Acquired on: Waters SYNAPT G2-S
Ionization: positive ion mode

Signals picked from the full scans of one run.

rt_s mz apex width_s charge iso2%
738 351.141 3.5e2 50 - -
738 823.750 3.3e2 7 - -
738 413.258 3.1e2 9 - -
738 614.481 2.8e2 31 - -
738 907.257 2.6e2 31 - -
739 871.178 3.6e2 4 - -
739 309.278 3.5e2 61 - -
739 877.719 3.4e2 22 - -
739 658.510 3.2e2 20 - -
740 778.573 1.3e3 23 1 -
740 908.703 3.8e2 37 - -
740 689.531 3.6e2 16 - -
740 823.761 3.6e2 10 - -
741 539.380 8.8e2 9 1 -
741 523.408 6.9e2 5 - -
741 829.721 4.9e2 37 - -
741 876.713 3.5e2 20 - -
741 864.677 2.9e2 9 - -
741 766.652 2.6e2 35 - -
742 395.206 5.0e2 31 - -
742 820.738 4.2e2 9 - -
742 393.296 3.6e2 10 - -
742 166.098 2.9e2 17 - -
742 199.180 2.5e2 38 - -
742 802.698 2.5e2 16 - -
744 824.767 1.0e3 9 - -
744 822.750 1.0e3 18 - -
744 429.239 9.5e2 18 - -
744 538.355 7.1e2 24 - -
744 768.704 6.5e2 9 - -
744 522.384 6.2e2 31 - -
744 811.754 5.7e2 24 - -
744 849.770 5.4e2 7 - -
744 761.571 5.2e2 31 - -
744 726.537 5.1e2 13 - -
744 827.704 4.5e2 21 - -
744 667.453 4.2e2 12 1 -
744 862.786 4.0e2 9 - -
744 621.360 4.0e2 21 - -
744 827.651 3.4e2 17 - -
744 789.648 3.4e2 14 - -
744 719.530 3.3e2 15 - -
744 458.275 2.9e2 9 - -
744 442.300 2.6e2 23 - -
744 351.099 2.5e2 14 - -
745 489.287 5.6e2 12 1 -
745 857.684 4.1e2 19 - -
745 797.744 4.1e2 13 - -
745 876.790 3.9e2 14 - -
745 1096.835 3.3e2 10 - -
745 195.122 3.3e2 10 - -
745 516.430 3.1e2 5 - -
745 815.686 3.1e2 13 - -
745 686.553 2.9e2 23 - -
745 813.688 2.6e2 17 - -
745 402.242 2.5e2 46 - -
746 536.164 2.8e3 5 1 39
746 914.675 3.8e2 61 - -
746 281.051 3.8e2 5 - -
746 855.687 3.5e2 17 - -
746 804.628 3.0e2 8 - -
746 664.454 2.9e2 11 - -
746 379.193 2.9e2 11 - -
746 730.566 2.8e2 11 - -
746 635.494 2.5e2 15 - -
747 748.522 6.3e2 13 1 -
747 829.665 5.4e2 8 1 -
747 787.573 3.1e2 18 - -
747 717.568 2.6e2 6 - -
747 693.527 2.6e2 12 - -
747 785.662 2.5e2 14 - -
748 689.474 6.1e2 11 - -
748 857.700 5.2e2 18 - -
748 829.712 4.6e2 7 - -
748 790.587 4.5e2 20 - -
748 902.815 4.1e2 12 - -
748 795.726 3.7e2 30 - -
748 483.219 3.6e2 29 - -
748 526.429 3.5e2 25 - -
748 549.405 3.2e2 9 - -
748 337.104 3.2e2 12 - -
748 902.722 3.0e2 10 - -
749 804.651 5.1e2 43 - -
749 827.637 4.4e2 11 - -
749 584.613 4.3e2 4 - -
749 828.696 4.0e2 14 - -
749 785.570 3.8e2 12 - -
749 280.096 3.8e2 41 - -
749 720.518 3.3e2 4 - -
749 761.582 3.0e2 8 - -
749 335.124 2.7e2 17 - -
749 812.578 2.7e2 17 - -
750 505.182 8.2e2 38 1 -
750 748.529 7.2e2 9 1 -
750 335.021 6.2e2 27 - -
750 796.523 4.7e2 13 - -
750 414.978 4.2e2 49 - -
750 919.699 4.0e2 17 1 -
750 733.505 3.1e2 12 - -
750 868.686 2.9e2 8 - -
